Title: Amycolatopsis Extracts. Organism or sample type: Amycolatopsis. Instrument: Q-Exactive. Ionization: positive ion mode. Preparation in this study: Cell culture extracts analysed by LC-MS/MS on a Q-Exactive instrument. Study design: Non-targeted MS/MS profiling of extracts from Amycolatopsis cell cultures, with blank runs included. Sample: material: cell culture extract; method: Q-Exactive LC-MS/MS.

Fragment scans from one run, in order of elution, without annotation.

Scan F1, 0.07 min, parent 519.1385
| mass/charge | norm. int. |
| --- | --- |
| 91.0576 | 1893 |
| 149.0451 | 1380 |
| 167.0554 | 3042 |
| 225.0434 | 465 |
| 239.0957 | 585 |
| 281.0514 | 1127 |
| 283.0302 | 451 |
| 299.0610 | 9999 |
| 344.9766 | 2137 |
| 359.0291 | 451 |
| 415.0368 | 606 |

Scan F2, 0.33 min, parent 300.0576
| mass/charge | norm. int. |
| --- | --- |
| 75.8933 | 2204 |
| 164.9916 | 2390 |
| 286.0281 | 9999 |

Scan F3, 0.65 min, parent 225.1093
| mass/charge | norm. int. |
| --- | --- |
| 77.0385 | 323 |
| 95.0858 | 542 |
| 105.0337 | 705 |
| 109.1012 | 375 |
| 139.0346 | 753 |
| 147.0440 | 565 |
| 156.9752 | 430 |
| 178.9569 | 451 |
| 197.1279 | 397 |
| 201.9734 | 583 |
| 225.1095 | 9999 |

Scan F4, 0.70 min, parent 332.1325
| mass/charge | norm. int. |
| --- | --- |
| 149.0601 | 1166 |
| 157.0836 | 5517 |
| 198.0388 | 9999 |

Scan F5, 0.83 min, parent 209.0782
| mass/charge | norm. int. |
| --- | --- |
| 82.8839 | 342 |
| 84.9600 | 460 |
| 118.8659 | 368 |
| 135.0809 | 434 |
| 149.0592 | 455 |
| 150.0641 | 480 |
| 161.0493 | 378 |
| 185.9273 | 640 |
| 185.9714 | 436 |
| 203.9388 | 2627 |
| 209.0781 | 9999 |

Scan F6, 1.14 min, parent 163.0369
| mass/charge | norm. int. |
| --- | --- |
| 80.9452 | 1510 |
| 98.9557 | 413 |
| 105.0337 | 1027 |
| 116.9662 | 3779 |
| 139.9822 | 9999 |
| 163.0378 | 433 |

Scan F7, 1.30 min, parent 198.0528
| mass/charge | norm. int. |
| --- | --- |
| 126.9552 | 568 |
| 144.9661 | 411 |
| 174.9852 | 9999 |
| 180.1023 | 1293 |
| 198.0533 | 3862 |

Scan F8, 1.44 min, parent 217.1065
| mass/charge | norm. int. |
| --- | --- |
| 83.0493 | 905 |
| 89.0596 | 730 |
| 101.0598 | 1086 |
| 111.0443 | 3737 |
| 127.0754 | 389 |
| 129.0546 | 1338 |
| 129.0703 | 1102 |
| 155.0705 | 6161 |
| 158.0288 | 333 |
| 173.0810 | 5737 |
| 193.9472 | 270 |
| 199.0508 | 423 |
| 199.0960 | 908 |
| 217.1056 | 9999 |

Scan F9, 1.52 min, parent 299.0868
| mass/charge | norm. int. |
| --- | --- |
| 75.0264 | 1067 |
| 84.9598 | 9115 |
| 102.9706 | 1409 |
| 130.1595 | 479 |
| 145.0318 | 1660 |
| 163.0425 | 2361 |
| 253.0868 | 576 |
| 271.0973 | 2563 |
| 281.0802 | 392 |
| 289.1074 | 1445 |
| 299.0904 | 9999 |

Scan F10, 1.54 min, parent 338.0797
| mass/charge | norm. int. |
| --- | --- |
| 227.0115 | 1255 |
| 245.0222 | 904 |
| 253.0634 | 5429 |
| 267.0425 | 484 |
| 269.0581 | 2334 |
| 271.0739 | 8817 |
| 287.0685 | 1609 |
| 297.0527 | 6855 |
| 315.0631 | 9999 |
| 338.0771 | 506 |

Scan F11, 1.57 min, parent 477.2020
| mass/charge | norm. int. |
| --- | --- |
| 84.9598 | 3286 |
| 253.0857 | 403 |
| 271.0966 | 1327 |
| 281.0818 | 473 |
| 289.1062 | 1144 |
| 299.0911 | 9999 |
| 317.1039 | 3488 |

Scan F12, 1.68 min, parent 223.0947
| mass/charge | norm. int. |
| --- | --- |
| 89.0597 | 1658 |
| 121.0649 | 280 |
| 139.0382 | 282 |
| 149.0235 | 4360 |
| 176.9813 | 1953 |
| 177.0545 | 1307 |
| 199.9969 | 2115 |
| 205.0817 | 364 |
| 208.0676 | 536 |
| 223.0941 | 9999 |
